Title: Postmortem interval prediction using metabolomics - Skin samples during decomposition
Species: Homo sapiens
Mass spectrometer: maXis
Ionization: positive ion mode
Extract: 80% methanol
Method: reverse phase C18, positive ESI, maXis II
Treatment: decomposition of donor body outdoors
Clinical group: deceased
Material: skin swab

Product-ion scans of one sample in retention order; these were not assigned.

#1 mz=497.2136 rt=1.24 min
#mass|RelativeIntensity
261.1147|8.0
269.1260|6.0
337.0221|8.8
337.1032|100.0
338.1123|31.8
340.0846|5.3
365.0013|5.8
365.1336|6.3
366.1378|10.3
455.2212|5.0

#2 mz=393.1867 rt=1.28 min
#mass|RelativeIntensity
183.0966|10.1
233.0397|23.3
233.0787|100.0
234.0770|11.0
235.0937|5.7
236.1400|5.0
242.1023|6.6
250.0330|4.9
350.9604|5.9
370.2204|4.9

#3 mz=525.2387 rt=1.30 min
#mass|RelativeIntensity
247.0923|7.4
269.1187|5.8
337.0728|14.5
337.0996|12.1
339.1115|6.2
339.2163|6.0
365.0641|9.8
365.1351|100.0
366.1393|25.0
381.1268|7.7

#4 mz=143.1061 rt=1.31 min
#mass|RelativeIntensity
97.0974|4.3
107.0428|2.4
107.0878|17.6
108.0902|3.3
115.0827|4.0
125.0939|29.2
126.1005|8.6
136.0259|2.2
143.1048|100.0

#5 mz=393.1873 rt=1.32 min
#mass|RelativeIntensity
183.0101|3.7
183.0970|11.6
184.1012|3.7
217.0855|4.4
233.0819|100.0
234.0887|11.7
235.0401|4.6
235.1072|5.4
303.0950|3.7
312.1046|3.7

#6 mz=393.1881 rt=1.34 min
#mass|RelativeIntensity
183.0946|14.1
202.0607|3.3
224.1073|3.6
233.0811|100.0
234.0802|13.0
251.0680|3.2
253.0508|6.1
270.0229|4.2
291.0338|3.6
391.2888|3.2

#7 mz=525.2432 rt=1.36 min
#mass|RelativeIntensity
233.0765|4.1
306.9636|3.3
328.9738|3.3
331.1265|4.2
337.0985|18.0
338.1090|4.9
365.1350|100.0
366.1126|16.2
366.1389|18.7
409.0891|3.7

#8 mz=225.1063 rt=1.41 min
#mass|RelativeIntensity
96.0792|100.0
109.1001|88.9
127.1114|62.9
133.0972|77.7
150.0267|59.3
153.0624|92.6
167.1405|88.9
184.9737|59.3
207.0581|83.3
219.0532|20.4

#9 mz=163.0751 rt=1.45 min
#mass|RelativeIntensity
105.0354|15.4
163.0775|100.0

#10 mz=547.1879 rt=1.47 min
#mass|RelativeIntensity
233.0131|2.6
233.0816|16.8
234.0820|3.9
337.0574|18.6
337.1025|100.0
338.0667|5.0
338.1053|16.2
339.1039|3.9
451.0450|2.3
544.2650|2.7

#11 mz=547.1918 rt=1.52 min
#mass|RelativeIntensity
233.0783|12.8
234.0770|2.2
336.9767|2.6
337.0343|8.2
337.1043|100.0
338.0461|2.5
338.1046|18.3
339.1169|2.5

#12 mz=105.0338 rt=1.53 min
#mass|RelativeIntensity
105.0349|100.0
105.0555|20.3
